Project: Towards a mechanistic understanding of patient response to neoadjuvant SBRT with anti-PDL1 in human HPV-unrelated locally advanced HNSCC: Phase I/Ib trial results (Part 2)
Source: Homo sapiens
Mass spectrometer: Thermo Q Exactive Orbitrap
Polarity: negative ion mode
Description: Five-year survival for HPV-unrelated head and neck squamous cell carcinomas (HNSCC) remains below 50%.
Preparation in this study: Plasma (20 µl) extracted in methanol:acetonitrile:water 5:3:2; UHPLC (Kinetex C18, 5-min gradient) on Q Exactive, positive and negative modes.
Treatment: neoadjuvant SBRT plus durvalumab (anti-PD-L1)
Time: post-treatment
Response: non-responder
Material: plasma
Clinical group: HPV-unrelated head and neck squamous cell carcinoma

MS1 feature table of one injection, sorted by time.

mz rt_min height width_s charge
516.875 0.99 1.2e4 4 -
178.948 0.99 8.7e3 2 -
216.853 0.99 7.6e3 4 -
146.023 1.00 1.5e4 14 -
88.011 1.00 1.4e4 2 -
938.619 1.00 1.4e4 3 -
226.965 1.00 1.0e4 4 -
376.964 1.00 9.7e3 4 -
175.061 1.00 9.5e3 6 -
346.953 1.00 2.1e4 5 -
218.959 1.00 1.6e4 23 -
476.837 1.00 1.5e4 8 -
117.003 1.00 1.3e4 12 -
702.758 1.00 1.3e4 6 -
754.773 1.00 1.3e4 6 -
169.910 1.00 7.4e3 2 -
90.008 1.02 1.1e5 2 -
456.855 1.02 8.3e4 5 -
711.739 1.02 2.0e4 11 -
136.014 1.02 1.9e4 45 -
107.995 1.02 1.8e4 23 -
107.011 1.02 1.5e4 23 -
390.943 1.02 1.5e4 5 -
159.030 1.02 1.2e4 25 -
256.236 1.02 1.1e4 13 -
740.675 1.02 1.5e5 8 1
481.886 1.02 7.6e4 5 1
124.014 1.02 5.6e4 6 -
349.916 1.02 3.6e4 5 -
330.958 1.02 2.8e4 5 -
271.844 1.02 2.5e4 5 -
770.751 1.02 2.4e4 4 -
328.943 1.02 2.2e4 5 -
459.818 1.02 2.1e4 4 -
584.767 1.02 2.0e4 3 -
500.845 1.02 2.0e4 4 -
129.018 1.02 1.9e4 10 -
741.760 1.02 1.9e4 3 -
455.809 1.02 1.8e4 5 -
628.756 1.02 1.4e4 4 -
443.823 1.02 1.4e4 3 -
171.019 1.02 1.3e4 9 -
524.746 1.02 1.2e4 8 -
173.046 1.02 1.0e4 24 -
594.749 1.02 9.7e3 9 -
272.953 1.02 9.4e3 4 -
756.736 1.03 8.5e4 6 1
590.753 1.03 3.8e4 10 -
708.749 1.03 3.0e4 3 -
475.813 1.03 2.3e4 4 -
147.030 1.03 1.9e4 6 -
121.998 1.03 1.8e4 12 -
728.741 1.03 1.5e4 5 -
114.029 1.03 1.2e4 33 -
360.969 1.03 1.1e4 7 -
649.742 1.03 9.7e3 7 -
474.865 1.03 1.4e5 5 1
730.699 1.03 8.6e4 10 -
518.855 1.03 8.1e4 6 1
358.953 1.03 7.9e4 6 -
415.829 1.03 4.8e4 5 -
501.852 1.03 2.5e4 4 -
860.707 1.03 2.3e4 3 -
704.772 1.03 2.2e4 5 -
373.940 1.03 2.2e4 5 -
227.916 1.03 2.2e4 42 -
760.692 1.03 2.0e4 6 -
374.948 1.03 2.0e4 5 -
468.854 1.03 1.8e4 2 -
373.818 1.03 1.6e4 4 -
426.845 1.03 1.4e4 4 -
842.736 1.03 1.2e4 8 -
732.691 1.03 1.2e4 3 -
254.817 1.03 1.1e4 6 -
473.858 1.03 1.1e4 3 -
314.963 1.04 3.5e4 7 -
105.018 1.04 1.5e4 11 -
758.691 1.04 1.4e4 6 -
98.043 1.04 1.1e4 5 -
65.013 1.05 1.4e5 50 1
696.715 1.05 1.4e5 7 1
648.739 1.05 7.8e4 11 -
726.742 1.05 6.9e4 7 1
761.690 1.05 2.5e4 3 1
338.769 1.05 2.4e4 4 -
216.900 1.05 1.9e4 6 -
99.007 1.05 1.7e4 24 -
718.698 1.05 1.7e4 2 -
112.014 1.05 1.6e4 52 -
778.716 1.05 1.4e4 2 -
117.003 1.05 1.4e4 15 -
91.029 1.05 1.6e5 2 -
69.008 1.05 1.4e5 57 -
295.807 1.05 5.9e4 43 -
764.701 1.05 3.0e4 7 -
810.707 1.05 2.5e4 6 -
231.937 1.05 2.3e4 9 -
188.009 1.05 2.3e4 12 -
650.737 1.05 2.2e4 8 -
675.758 1.05 1.9e4 7 -
221.957 1.05 1.8e4 21 -
210.900 1.05 1.2e4 4 -
235.962 1.05 8.6e3 3 -
309.823 1.06 1.6e4 46 -
692.702 1.06 1.3e4 3 -
155.107 1.06 1.0e4 3 -
164.038 1.06 9.0e3 3 -
199.097 1.06 7.1e3 4 -
118.965 1.07 2.1e5 15 -
196.842 1.07 2.0e5 15 -
198.839 1.07 1.2e5 15 -
187.009 1.07 1.0e5 16 -
142.899 1.07 8.8e4 47 -
130.982 1.07 8.7e4 15 -
193.910 1.07 7.6e4 48 -
174.991 1.07 6.8e4 11 -
96.008 1.07 6.6e4 52 -
213.001 1.07 6.0e4 14 -
100.932 1.07 5.7e4 3 -
292.945 1.07 5.5e4 23 -
144.998 1.07 5.3e4 10 -
132.981 1.07 4.9e4 13 -
123.019 1.07 4.2e4 45 -
119.024 1.07 4.0e4 36 -
152.977 1.07 3.5e4 10 -
208.960 1.07 3.3e4 27 -
155.045 1.07 3.0e4 35 -
150.030 1.07 2.3e4 53 -
145.097 1.07 2.3e4 15 -
102.987 1.07 2.2e4 11 -
314.927 1.07 2.2e4 10 -
280.989 1.07 2.2e4 7 -
226.965 1.07 2.1e4 10 -
296.953 1.07 2.0e4 6 -
200.836 1.07 1.9e4 11 -
189.006 1.07 1.9e4 14 -
74.960 1.07 1.8e4 14 -
270.975 1.07 1.8e4 10 -
302.952 1.07 1.7e4 5 -
218.006 1.07 1.6e4 15 -
145.061 1.07 1.6e4 15 -
153.029 1.07 1.6e4 27 -
294.940 1.07 1.6e4 26 -
112.003 1.07 1.5e4 49 -
240.981 1.07 1.5e4 6 -
186.953 1.07 1.5e4 6 -
146.045 1.07 1.2e4 20 -
112.050 1.07 1.1e4 6 -
232.975 1.07 1.1e4 22 -
116.948 1.07 1.0e4 25 -
161.947 1.07 9.9e3 25 -
238.954 1.07 8.7e3 16 -
234.975 1.08 1.9e4 44 -
131.081 1.08 1.9e4 13 -
290.935 1.10 1.8e4 11 -
246.977 1.10 1.7e4 11 -
161.893 1.10 3.6e4 57 -
318.929 1.10 3.4e4 10 -
276.919 1.10 2.7e4 12 -
203.990 1.10 2.7e4 19 -
100.984 1.10 2.5e4 6 -
228.964 1.10 2.3e4 7 -
79.029 1.10 2.1e4 49 -
282.936 1.10 2.0e4 9 -
113.988 1.10 1.8e4 15 -
150.947 1.10 1.7e4 16 -
248.924 1.10 1.6e4 9 -
206.980 1.10 1.4e4 18 -
150.953 1.10 1.4e4 18 -
257.819 1.10 1.4e4 33 -
196.943 1.10 1.4e4 16 -
180.939 1.10 1.3e4 20 -
180.972 1.10 1.3e4 9 -
106.927 1.10 1.2e4 22 -
184.976 1.10 1.2e4 11 -
226.927 1.10 1.2e4 25 -
212.932 1.10 1.1e4 8 -
310.931 1.10 1.1e4 16 -
315.924 1.10 1.1e4 4 -
180.921 1.10 1.1e4 8 -
221.946 1.10 1.1e4 3 -
347.003 1.10 1.0e4 40 -
230.982 1.10 1.0e4 12 -
324.947 1.10 1.0e4 4 -
484.751 1.10 9.1e3 2 -
325.818 1.10 8.9e3 9 -
180.965 1.10 8.5e3 6 -
248.909 1.10 8.2e3 8 -
262.939 1.10 8.2e3 3 -
210.958 1.10 7.9e3 4 -
168.077 1.10 7.9e3 6 -
234.983 1.10 7.6e3 9 -
87.027 1.10 7.4e3 5 -
84.989 1.11 1.3e5 14 -
274.972 1.11 6.6e4 15 -
90.970 1.11 5.3e4 13 -
178.942 1.11 4.6e4 15 -
293.942 1.11 3.1e4 20 -
204.943 1.11 2.4e4 27 -
138.928 1.11 2.2e4 14 -
148.948 1.11 1.7e4 14 -
260.941 1.11 1.6e4 9 -
192.927 1.11 1.5e4 14 -
170.960 1.11 1.4e4 11 -
218.949 1.11 1.4e4 6 -
255.822 1.11 1.3e4 13 -
155.960 1.11 1.3e4 23 -
289.937 1.11 1.3e4 21 -
190.954 1.11 7.0e3 6 -
91.029 1.12 1.9e5 3 -
108.019 1.12 9.2e4 52 -
136.931 1.12 7.4e4 26 -
214.948 1.12 5.9e4 10 -
162.967 1.12 4.1e4 21 -
160.938 1.12 2.7e4 22 -
164.956 1.12 2.1e4 13 -
108.936 1.12 1.6e4 7 -
165.041 1.12 1.6e4 25 -
220.960 1.12 1.5e4 19 -
288.936 1.12 1.4e4 12 -
332.945 1.12 1.4e4 15 -
162.933 1.12 1.3e4 25 -
259.007 1.12 1.3e4 15 -
85.998 1.12 1.3e4 16 -
131.045 1.12 1.0e4 19 -
141.066 1.12 1.0e4 5 -
175.951 1.12 8.9e3 19 -
172.885 1.12 8.5e3 4 -
154.927 1.12 8.2e3 3 -
171.955 1.12 8.0e3 11 -
109.998 1.12 7.9e3 6 -
154.897 1.12 7.7e3 14 -
88.039 1.12 7.3e3 5 -
148.964 1.12 6.6e3 12 -
147.963 1.13 1.5e4 15 -
134.972 1.13 1.4e4 21 -
235.097 1.14 3.6e4 7 -
257.079 1.14 1.6e4 8 -
197.081 1.14 7.8e3 6 -
281.103 1.14 7.0e3 4 -
191.107 1.15 8.6e4 7 1
224.938 1.15 3.2e4 36 -
208.939 1.15 7.7e3 5 -
144.044 1.15 7.5e3 4 -
131.035 1.17 1.7e4 26 -
248.978 1.17 1.4e4 15 -
189.966 1.17 7.8e3 7 -
108.044 1.17 7.5e3 10 -
142.995 1.17 6.6e3 11 -
91.029 1.19 1.8e5 5 -
122.035 1.19 1.3e5 54 -
206.861 1.19 5.5e4 41 -
135.893 1.19 5.1e4 37 -
135.019 1.19 2.1e4 53 -
69.016 1.19 1.8e4 38 -
129.018 1.19 1.4e4 10 -
76.969 1.19 1.4e4 38 -
180.066 1.19 1.3e4 20 -
240.910 1.19 1.1e4 39 -
147.920 1.19 9.9e3 16 -
131.983 1.19 9.5e3 14 -
264.943 1.19 9.1e3 20 -
290.944 1.19 8.4e3 17 -
154.946 1.19 7.7e3 29 -
151.061 1.19 7.4e3 3 -
232.921 1.19 7.4e3 3 -
258.994 1.19 7.2e3 7 -
266.834 1.19 7.0e3 11 -
199.097 1.19 6.3e3 3 -
226.830 1.20 3.0e4 38 -
84.019 1.20 1.6e4 24 -
294.030 1.20 1.5e4 17 -
200.880 1.20 1.3e4 39 -
76.002 1.20 1.2e4 32 -
176.046 1.20 7.3e3 4 -
128.070 1.20 6.9e3 4 -
189.931 1.20 6.5e3 13 -
197.042 1.21 1.4e4 16 -
192.928 1.22 1.4e4 5 -
176.951 1.22 9.5e3 11 -
299.802 1.24 2.9e4 52 -
348.000 1.24 1.5e4 40 -
217.108 1.24 1.1e4 20 -
183.102 1.24 8.5e3 3 -
172.885 1.24 6.7e3 4 -
221.946 1.24 6.2e3 3 -
154.927 1.24 6.1e3 3 -
91.029 1.24 1.7e5 10 -
136.890 1.24 1.4e5 36 -
84.008 1.24 1.0e5 53 -
96.959 1.24 7.9e4 28 -
88.987 1.24 4.2e4 41 -
203.082 1.24 3.6e4 17 -
138.030 1.24 3.1e4 44 -
232.059 1.24 3.0e4 18 -
115.014 1.24 2.8e4 42 -
194.905 1.24 1.8e4 38 -
156.920 1.24 9.4e3 37 -
187.061 1.24 8.5e3 15 -
94.040 1.24 7.9e3 11 -
134.071 1.24 7.8e3 5 -
130.050 1.24 7.8e3 20 -
89.924 1.24 7.8e3 5 -
325.818 1.24 7.3e3 8 -
194.056 1.24 7.2e3 14 -
144.040 1.24 7.1e3 5 -
191.946 1.24 7.1e3 4 -
377.005 1.24 7.0e3 4 -
177.077 1.24 6.9e3 11 -
66.016 1.24 6.9e3 22 -
212.932 1.24 6.8e3 4 -
282.916 1.24 5.4e3 3 -
150.888 1.25 1.5e4 38 -
109.998 1.25 7.6e3 6 -
168.077 1.25 7.4e3 9 -
214.072 1.25 6.0e3 9 -
120.953 1.25 5.8e3 4 -
111.044 1.25 5.6e3 4 -
156.040 1.26 1.2e4 41 -
98.954 1.26 1.1e4 40 -
125.054 1.26 7.1e3 8 -
118.013 1.27 7.6e3 13 -
93.008 1.28 6.2e4 52 -
97.003 1.28 5.6e4 16 -
120.019 1.28 3.9e4 47 -
94.003 1.28 3.2e4 23 -
109.003 1.28 2.5e4 27 -
118.898 1.28 1.2e4 23 -
132.019 1.28 1.2e4 16 -
154.025 1.28 7.7e3 19 -
141.066 1.28 7.2e3 13 -
264.837 1.28 6.5e3 7 -
176.046 1.28 6.2e3 3 -
107.925 1.28 5.8e3 9 -
72.992 1.28 7.8e4 54 -
98.011 1.28 1.0e4 18 -
124.998 1.28 9.1e3 28 -
162.030 1.28 8.5e3 32 -
144.019 1.28 7.0e3 8 -
159.938 1.28 6.5e3 9 -
177.041 1.28 5.2e3 5 -
98.043 1.29 7.3e3 16 -
104.011 1.29 6.8e3 6 -
145.014 1.30 7.1e3 7 -
206.871 1.31 6.8e3 3 -
115.002 1.31 5.7e3 3 -
140.985 1.32 4.4e4 42 -
174.889 1.32 4.2e4 45 -
205.096 1.32 1.5e4 11 -
192.928 1.32 1.4e4 7 -
130.013 1.32 5.8e3 6 -
83.049 1.32 1.0e5 10 -
287.045 1.32 1.5e4 11 -
81.033 1.32 1.2e4 14 -
201.076 1.32 6.6e3 3 -
147.044 1.33 2.2e4 16 -
261.051 1.33 1.2e4 10 -
243.909 1.33 1.1e4 36 -
119.034 1.33 6.2e3 4 -
271.080 1.34 6.2e4 15 1
167.031 1.34 1.9e4 11 -
225.074 1.34 9.0e3 9 -
180.041 1.34 6.3e3 3 -
240.981 1.34 5.6e3 3 -
120.953 1.34 5.3e3 5 -
145.049 1.35 3.6e4 11 -
333.050 1.35 1.6e4 5 -
259.013 1.35 7.5e3 3 -
208.939 1.35 6.3e3 16 -
171.955 1.35 5.9e3 7 -
92.928 1.35 5.4e3 7 -
79.016 1.36 6.5e3 5 -
106.003 1.36 6.1e3 5 -
204.063 1.36 5.9e3 7 -
165.074 1.36 6.3e4 16 -
178.050 1.36 2.3e4 10 -
131.035 1.36 1.3e4 4 -
190.050 1.36 6.7e3 7 -
126.943 1.36 5.1e3 4 -
176.046 1.37 6.3e3 4 -
149.060 1.37 6.0e3 21 -
111.044 1.37 5.0e3 6 -
100.014 1.38 6.0e3 3 -
192.927 1.39 1.2e4 13 -
238.954 1.39 6.7e3 15 -
123.038 1.39 5.5e3 12 -
240.981 1.41 4.9e3 5 -
131.035 1.42 9.9e3 5 -
201.112 1.42 2.4e4 12 -
163.839 1.43 7.8e3 16 -
115.002 1.45 5.9e3 6 -
310.931 1.45 5.2e3 4 -
221.946 1.45 4.6e3 4 -
86.006 1.45 4.6e3 5 -
165.055 1.46 1.9e4 11 -
137.891 1.46 1.8e4 39 -
177.077 1.46 6.4e3 4 -
81.033 1.46 5.1e3 2 -
190.967 1.46 5.1e3 3 -
259.007 1.46 5.1e3 4 -
